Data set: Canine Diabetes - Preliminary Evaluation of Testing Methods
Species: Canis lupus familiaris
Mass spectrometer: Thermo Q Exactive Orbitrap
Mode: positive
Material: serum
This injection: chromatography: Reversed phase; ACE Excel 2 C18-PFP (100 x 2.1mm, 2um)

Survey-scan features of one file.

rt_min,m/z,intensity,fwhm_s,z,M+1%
0.80,119.0832,2.2e6,2,-,-
0.81,159.0509,3.1e7,2,1,4
0.81,104.0706,5.6e7,2,1,5
0.81,221.1853,4.3e7,3,-,-
0.81,128.5211,2.2e6,2,-,-
0.82,104.1068,1.0e8,2,1,6
0.82,222.1889,4.6e6,3,-,-
0.82,187.0572,2.0e6,2,-,-
0.83,129.0545,1.7e6,3,-,-
0.83,182.0477,3.6e6,2,1,5
0.85,116.0704,1.3e9,2,1,6
0.85,138.0522,2.0e7,2,1,5
0.85,70.0651,1.7e7,2,1,5
0.85,117.0677,3.9e6,2,-,-
0.85,130.0610,2.3e6,2,-,-
0.85,231.1333,5.1e6,2,1,10
0.86,171.0508,2.4e6,2,-,-
0.86,147.0219,1.7e6,2,-,-
0.87,129.0656,2.0e7,2,1,5
0.87,217.1540,2.7e6,2,1,11
0.87,249.1549,2.4e6,1,1,9
0.88,137.0706,1.1e7,2,1,8
0.88,148.0964,3.6e6,2,1,6
0.88,193.1541,2.1e6,1,1,9
0.89,263.1453,1.4e6,2,1,10
0.89,154.0583,1.8e6,3,1,5
0.89,132.0765,3.0e8,2,1,4
0.89,151.1437,3.8e7,2,1,6
0.89,76.0756,2.1e7,2,1,3
0.89,119.0159,1.7e7,2,1,4
0.89,135.0951,8.5e6,2,1,4
0.89,136.0424,7.5e6,2,1,4
0.89,152.0372,6.6e6,3,1,4
0.89,162.0756,3.6e6,2,1,6
0.89,133.0735,3.1e6,2,1,2
0.90,276.1182,1.7e6,3,1,12
0.91,189.1340,5.4e6,2,-,-
0.92,114.0661,3.0e8,2,1,5
0.92,227.1243,1.7e7,1,1,8
0.92,115.0631,3.7e6,2,-,-
0.92,136.0478,3.3e6,2,1,5
0.92,249.1062,1.4e6,1,1,8
0.92,190.1180,5.5e6,2,1,7
0.92,189.0614,1.6e6,2,-,-
0.93,138.0547,2.9e6,2,1,7
0.94,162.1121,3.4e8,2,1,8
0.94,323.2166,4.2e6,2,1,17
0.94,184.0938,1.8e6,3,1,9
0.96,127.0500,1.5e6,2,1,6
0.96,99.5311,4.4e6,14,-,-
0.96,175.1073,1.5e7,2,1,7
0.98,143.0813,5.2e6,2,1,7
0.99,148.0965,5.3e6,3,1,7
1.00,203.1498,8.7e6,2,1,8
1.00,88.0231,2.1e6,13,-,-
1.01,120.0654,2.7e7,3,1,4
1.01,142.0473,2.0e6,3,1,5
1.01,144.1016,8.0e6,2,1,7
1.05,128.0704,1.5e6,2,1,6
1.06,143.0812,1.7e6,3,1,6
1.07,148.0601,1.6e6,2,1,6
1.08,141.0656,1.6e7,2,1,6
1.08,198.0868,3.0e6,2,1,8
1.10,119.0832,4.0e6,3,-,-
1.11,118.0860,1.3e9,3,1,6
1.11,72.0808,9.1e7,2,1,5
1.11,140.0678,1.0e7,3,1,7
1.13,217.1177,2.7e6,2,1,9
1.15,132.0653,5.2e6,2,1,6
1.15,160.0964,4.0e6,2,1,8
1.15,171.0760,4.6e6,2,1,7
1.18,173.0417,2.3e6,2,1,6
1.18,151.0598,1.4e6,2,1,5
1.19,118.0498,1.7e6,2,1,6
1.19,193.0015,1.5e6,4,-,-
1.19,148.0965,5.4e7,2,1,7
1.19,174.9910,4.3e6,4,1,4
1.19,170.0784,1.7e6,1,1,5
1.20,119.0176,5.9e6,3,1,2
1.20,103.5204,5.0e6,3,-,-
1.20,130.5255,3.5e6,3,1,2
1.20,128.0230,2.6e6,3,1,2
1.20,74.0235,1.8e6,2,-,-
1.20,94.5151,1.5e6,3,-,-
1.20,130.0861,2.4e7,2,1,6
1.20,106.0230,2.2e6,3,-,-
1.20,205.0282,1.7e6,3,1,12
1.20,170.0121,1.3e6,3,1,8
1.20,155.0423,2.4e6,1,1,3
1.20,135.0026,1.8e6,3,1,4
1.21,133.0605,8.0e6,1,1,4
1.21,115.0500,2.8e6,2,1,7
1.21,115.0284,9.2e6,3,1,1
1.21,280.1383,3.3e6,2,1,13
1.22,219.0969,1.5e6,2,1,9
1.22,146.1173,3.2e7,2,1,7
1.22,194.0477,1.5e6,2,1,6
1.22,141.0657,2.6e6,2,1,6
1.24,180.0685,7.3e6,2,1,6
1.24,189.1228,5.2e6,2,1,9
1.27,189.0865,5.0e6,2,1,8
1.29,102.0549,1.8e6,2,1,4
1.30,180.0685,7.2e6,2,1,6
1.38,166.0529,2.7e6,6,1,5
1.38,148.0426,2.3e6,4,1,5
1.38,150.0580,1.2e8,3,1,5
1.38,104.0527,4.5e6,3,1,4
1.38,172.0399,1.4e6,2,1,7
1.39,133.0316,1.2e7,3,1,5
1.39,267.0579,1.7e6,2,1,11
1.40,245.0761,2.2e6,3,1,10
1.41,186.1120,3.9e6,4,1,10
1.44,134.0809,2.7e7,4,1,6
1.44,156.0627,2.2e6,3,1,6
1.51,88.0231,2.5e6,56,-,-
1.52,130.0973,3.8e6,3,1,6
1.53,274.1024,3.7e7,3,1,11
1.53,142.0608,9.4e6,3,1,5
1.53,99.5311,5.2e6,56,1,1
1.53,547.1984,1.6e6,2,1,27
1.55,123.0551,2.5e7,3,1,6
1.55,141.0656,5.4e6,3,1,5
1.55,244.0921,2.8e6,3,1,10
1.55,112.0504,1.9e6,3,1,4
1.55,169.0603,1.6e6,4,1,8
1.57,146.0920,1.7e7,3,1,5
1.65,143.1176,3.2e6,6,-,-
1.77,169.0352,2.9e6,3,1,6
1.77,134.5336,1.8e6,4,-,-
1.77,130.0497,2.8e7,3,1,6
1.77,152.0315,1.7e6,3,1,6
1.79,132.0652,7.5e6,4,1,5
1.79,204.0974,3.3e6,3,1,8
1.79,142.0973,1.3e6,3,1,6
1.82,200.0913,1.8e6,4,1,10
1.85,114.0549,2.0e6,4,1,6
1.92,139.0499,3.0e6,3,1,6
1.94,182.1033,2.4e6,5,1,8
1.95,128.0704,1.8e6,4,1,7
1.96,137.0456,5.0e7,3,1,6
1.96,155.0812,1.2e7,3,1,8
1.96,159.0274,5.0e6,4,-,-
1.96,295.0655,3.1e6,3,1,10
1.98,197.9843,1.5e6,4,1,8
1.98,121.0283,1.5e6,4,-,-
1.98,109.5204,3.1e6,4,1,1
1.98,103.0389,2.6e6,4,1,6
1.98,125.0208,1.7e6,4,1,5
1.98,131.0176,1.5e6,3,1,2
2.02,131.0813,2.2e6,4,1,5
2.08,133.0332,2.2e6,3,1,2
2.08,113.0309,1.7e6,4,-,-
2.08,127.0362,1.5e6,3,1,4
2.08,87.0441,6.2e6,3,1,5
2.08,204.9789,1.7e6,4,1,7
2.08,189.0065,1.7e6,4,1,6
2.08,105.0545,1.5e6,3,1,5
2.08,122.0361,1.4e6,4,-,-
2.09,142.0608,8.0e6,3,1,5
2.09,258.1077,6.8e6,3,1,11
2.13,112.0504,7.4e6,2,1,4
2.13,228.0971,2.3e6,2,1,10
2.15,116.0705,3.9e6,4,1,7
2.15,160.0963,3.0e6,3,1,8
2.15,250.0790,1.9e6,2,1,8
2.17,132.1016,7.4e8,4,1,7
2.17,86.0963,5.4e7,4,1,5
2.17,154.0834,8.3e6,4,1,6
2.17,133.0990,2.4e6,4,-,-
2.22,220.0995,1.3e7,5,1,10
2.23,130.0500,8.8e6,5,-,-
2.25,101.0232,1.7e6,3,-,-
2.26,128.0453,3.3e6,3,1,4
2.27,244.0921,1.4e6,3,1,9
2.29,113.0308,1.8e6,5,-,-
2.29,133.0331,5.1e6,3,1,2
2.29,189.0065,2.6e6,4,1,6
2.29,176.0514,1.9e6,3,2,13
2.30,122.0361,4.4e6,5,-,-
2.30,110.5282,3.3e6,4,-,-
2.30,144.5411,2.3e6,3,1,2
2.30,87.0440,1.6e6,4,-,-
2.35,147.0761,1.5e6,4,1,5
2.40,88.0231,2.3e6,13,-,-
2.40,153.0403,6.4e6,3,1,6
2.41,141.9584,5.7e6,306,-,-
2.42,142.1643,1.8e7,2,1,6
2.42,141.1579,2.0e6,2,-,-
2.45,132.1016,1.1e9,6,1,7
2.45,86.0963,7.3e7,6,1,6
2.45,154.0834,1.6e7,5,1,7
2.45,138.1216,1.6e7,6,-,-
2.45,133.0990,4.0e6,5,-,-
2.47,134.1052,3.7e6,7,-,-
2.48,132.0593,2.8e6,2,-,-
2.53,132.0606,1.7e6,2,1,7
2.82,258.1078,2.2e6,5,1,10
2.84,139.0500,3.5e6,4,1,7
2.86,162.0580,1.8e6,4,-,-
3.04,159.9688,3.2e6,207,-,-
3.34,204.0627,8.2e6,3,1,10
3.34,182.0809,1.5e8,4,1,10
3.34,165.0544,1.3e7,4,1,10
3.34,136.0755,8.3e6,4,1,8
3.34,188.1007,7.3e6,4,-,-
3.34,79.0179,3.5e6,290,-,-
3.34,123.0439,1.7e6,5,1,7
3.39,140.0680,1.6e6,91,1,6
3.70,214.1068,2.3e6,5,1,11
3.72,147.0471,5.0e6,5,1,6
3.72,164.0736,3.5e6,5,1,7
4.62,88.0232,2.8e6,200,1,1
4.62,204.1226,2.8e7,8,1,10
4.67,143.9966,2.3e6,303,-,-
4.93,102.9702,2.8e6,190,-,-
4.93,122.0575,1.4e6,14,1,6
4.94,148.9756,1.3e6,186,-,-
4.95,100.0756,2.8e6,15,-,-
5.03,84.9597,1.7e6,201,-,-
5.64,268.1033,6.1e6,6,-,-
5.82,222.0789,1.5e6,5,1,10
5.91,198.2087,2.8e7,5,2,27
5.91,132.4750,1.3e7,5,3,27
5.91,182.9848,2.8e6,85,-,-
5.91,395.4098,2.1e6,5,1,28
5.93,229.1540,2.5e6,3,1,12
6.00,202.1796,1.8e6,2,1,12
6.01,174.1234,2.4e6,3,1,7
6.06,146.0631,1.6e6,4,1,7
6.09,137.0456,6.4e7,2,1,5
6.09,269.0873,3.4e7,2,1,12
6.09,83.0604,3.8e6,4,1,6
6.09,291.0691,2.9e6,4,1,10
6.09,559.1499,1.6e6,2,1,27
6.09,537.1680,1.4e6,2,1,25
6.10,99.5311,7.5e6,136,1,1
6.12,130.0497,2.8e6,3,1,5
6.13,234.1152,6.2e6,3,1,11
6.20,140.0679,1.5e6,13,-,-
6.22,125.9861,4.5e6,421,-,-
6.22,284.0982,1.0e7,2,1,11
6.22,306.0799,4.4e6,2,1,12
6.22,152.0564,3.5e6,2,1,6
6.23,120.0806,8.8e7,3,1,9
6.23,172.1058,2.7e7,3,1,2
6.23,83.0603,6.4e6,6,1,5
6.24,166.0860,6.1e8,3,1,10
6.24,149.0595,3.9e6,3,1,10
6.24,188.0677,3.8e6,3,1,9
6.24,126.1007,2.9e6,3,-,-
6.24,131.0490,2.8e6,3,1,9
6.24,103.0539,2.1e6,3,1,12
6.27,79.0179,1.6e6,30,-,-
6.35,140.0452,1.5e7,2,1,5
6.35,256.0921,2.1e6,2,-,-
6.35,278.0740,1.7e6,3,1,11
6.39,212.0912,3.1e6,2,1,12
6.49,209.0916,1.3e7,2,1,10
6.50,202.1433,1.6e6,2,1,11
6.50,141.5326,1.5e6,3,-,-
6.50,179.0845,5.5e6,3,1,7
6.50,162.0580,3.4e6,3,1,6
6.51,184.0399,9.9e6,3,1,6
6.51,207.1157,2.5e6,3,-,-
6.60,81.5205,3.9e6,29,-,-
6.60,194.1171,1.4e6,14,-,-
6.62,220.1174,2.3e6,2,1,10
6.62,171.1124,1.6e6,3,1,9
6.63,158.0809,1.5e6,7,1,8
6.65,217.1041,3.3e6,2,1,9
6.65,195.1222,2.4e6,2,1,8
6.67,81.5205,4.3e6,5,-,-
6.68,218.1382,1.3e7,2,1,10
6.69,81.5205,4.0e6,1,-,-
6.72,146.1172,2.1e6,2,1,8
6.73,202.1432,4.1e6,2,1,11
6.80,81.5205,4.7e6,6,-,-
6.82,135.1013,2.2e6,2,1,6
6.82,157.0832,1.9e6,2,1,6
6.83,189.1018,4.8e6,2,1,12
6.84,81.5205,4.8e6,3,-,-
6.85,177.1018,1.9e7,2,1,11
6.85,160.0754,1.8e7,2,1,11
6.91,81.5205,5.3e6,4,-,-
6.94,81.5204,5.4e6,2,-,-
6.95,130.0649,1.9e7,2,1,10
6.96,91.0273,1.5e6,117,-,-
6.96,189.1018,1.8e6,2,1,12
6.99,90.5258,2.2e7,259,-,-
6.99,98.5120,4.8e6,97,-,-
7.00,81.5204,5.6e6,3,-,-
7.05,81.5204,5.7e6,3,-,-
7.07,114.0912,4.1e6,3,1,7
7.07,210.0755,1.5e6,2,1,11
7.10,160.0965,2.8e6,2,1,8
7.13,161.0627,1.7e6,2,1,8
7.13,178.0892,1.7e6,2,1,7
7.15,81.5204,6.2e6,4,-,-
7.21,134.0962,2.4e6,2,1,9
7.22,81.5204,6.2e6,2,-,-
7.25,140.0679,1.4e6,51,1,6
7.30,81.5204,6.4e6,3,-,-
7.32,144.1380,3.4e6,2,1,8
7.33,150.1274,2.4e6,4,1,11
7.33,261.1437,4.6e6,2,1,12
7.37,81.5204,6.3e6,4,-,-
7.40,81.5204,6.6e6,5,-,-
7.42,240.0318,2.7e6,2,1,11
7.43,202.0858,3.9e7,2,1,13
7.44,232.1537,2.7e6,2,1,12
7.49,81.5204,7.1e6,2,-,-
7.52,229.1176,1.6e6,2,1,11
7.52,218.0806,1.7e6,2,1,12
7.52,344.2269,1.4e6,2,1,14
7.55,171.0988,2.4e6,9,-,-
7.55,81.5204,7.2e6,7,-,-
7.56,174.0546,1.7e7,3,1,11
7.57,149.1169,1.7e6,9,-,-
7.59,229.1177,3.3e6,2,1,10
7.60,140.0679,1.8e6,9,1,5
7.62,208.1151,7.4e7,2,1,17
7.62,191.0890,1.7e7,2,1,13
7.62,227.0784,1.1e7,2,1,11
7.62,117.0562,1.8e6,2,1,12
7.62,412.2052,1.7e6,2,1,29
7.62,289.0491,1.6e6,2,1,17
7.62,74.0235,1.4e6,2,1,4
7.63,205.0968,9.1e8,2,1,12
7.63,188.0703,2.4e8,2,1,12
7.63,409.1861,1.0e7,2,1,25
7.63,159.0914,5.9e6,2,1,12
7.63,130.0645,4.6e6,2,1,10
7.63,146.0598,4.1e6,2,-,-
7.63,132.0806,3.4e6,2,1,10
7.63,118.0649,2.0e6,2,1,6
7.63,144.0806,1.7e6,2,1,16
7.63,160.0756,1.6e6,2,1,14
7.63,118.0861,3.9e6,4,-,-
7.64,167.0124,5.8e6,222,-,-
7.64,83.0603,1.3e7,4,1,5
7.64,111.0390,9.6e6,4,-,-
7.66,140.0679,1.9e6,7,1,5
7.67,81.5204,6.6e6,3,-,-
7.68,190.0494,1.4e7,2,1,11
7.73,296.1484,1.4e6,2,1,16
7.78,138.0911,1.7e6,3,1,9
7.88,198.1060,2.1e7,2,1,8
7.97,305.0946,1.5e6,2,1,16
8.00,246.1693,2.1e6,2,1,11
8.04,128.1068,2.2e6,2,1,7
8.04,174.1121,6.3e6,2,1,9
8.04,147.5596,1.5e6,2,1,1
8.10,220.1153,5.5e6,2,1,15
8.10,217.0967,5.6e7,2,1,13
8.10,144.0804,4.6e6,2,1,11
8.11,246.1693,8.8e6,2,1,13
8.23,147.5596,7.2e6,2,1,1
8.23,174.1121,4.8e7,2,1,8
8.23,128.1068,7.6e6,2,1,8
8.23,156.1016,6.1e6,2,1,9
8.23,132.1017,6.1e6,2,1,7
8.23,168.0728,2.9e6,2,2,16
8.23,156.5649,2.1e6,2,2,12
8.23,86.0963,1.9e6,2,1,5
8.24,234.1309,1.4e6,2,1,17
8.27,194.0808,9.1e6,2,1,11
8.27,285.1589,5.5e6,6,1,18
8.27,157.5440,2.2e6,2,2,16
8.45,163.5455,2.7e6,2,2,14
8.45,206.0840,1.0e7,2,1,8
8.51,149.5207,5.9e6,2,1,1
8.51,134.0445,1.4e7,2,1,4
8.51,178.0342,2.7e6,2,1,6
8.67,212.1176,4.4e6,2,1,14
8.68,167.0827,1.5e7,2,1,7
8.68,189.0646,1.3e6,2,1,10
8.76,163.1325,1.3e7,3,1,8
8.76,185.1144,1.1e7,3,1,9
8.76,180.1590,1.5e6,3,1,9
8.77,208.0963,2.1e6,2,1,12
8.77,107.0701,1.4e6,3,1,5
8.88,89.5066,1.3e6,1,-,-
8.92,239.0883,2.1e6,3,1,11
9.06,178.0858,8.2e6,3,1,11
9.06,132.0805,2.5e6,2,1,9
9.06,102.0338,6.2e7,281,-,-
9.06,81.5204,1.0e7,219,-,-
9.06,102.5352,5.3e6,281,-,-
9.06,89.5067,1.4e6,4,-,-
9.19,247.1070,1.8e6,2,1,14
9.19,89.5066,1.3e6,2,-,-
9.21,352.1645,4.4e6,2,1,22
9.22,155.0594,1.9e6,2,2,15
9.23,206.0807,1.5e6,2,1,12
9.32,171.1488,4.0e6,2,1,9
9.32,89.5067,1.4e6,3,-,-
9.34,89.5066,1.4e6,3,-,-
9.34,213.1091,3.3e6,3,1,10
9.35,191.1273,3.5e6,3,1,10
9.35,220.0996,1.9e6,2,1,11
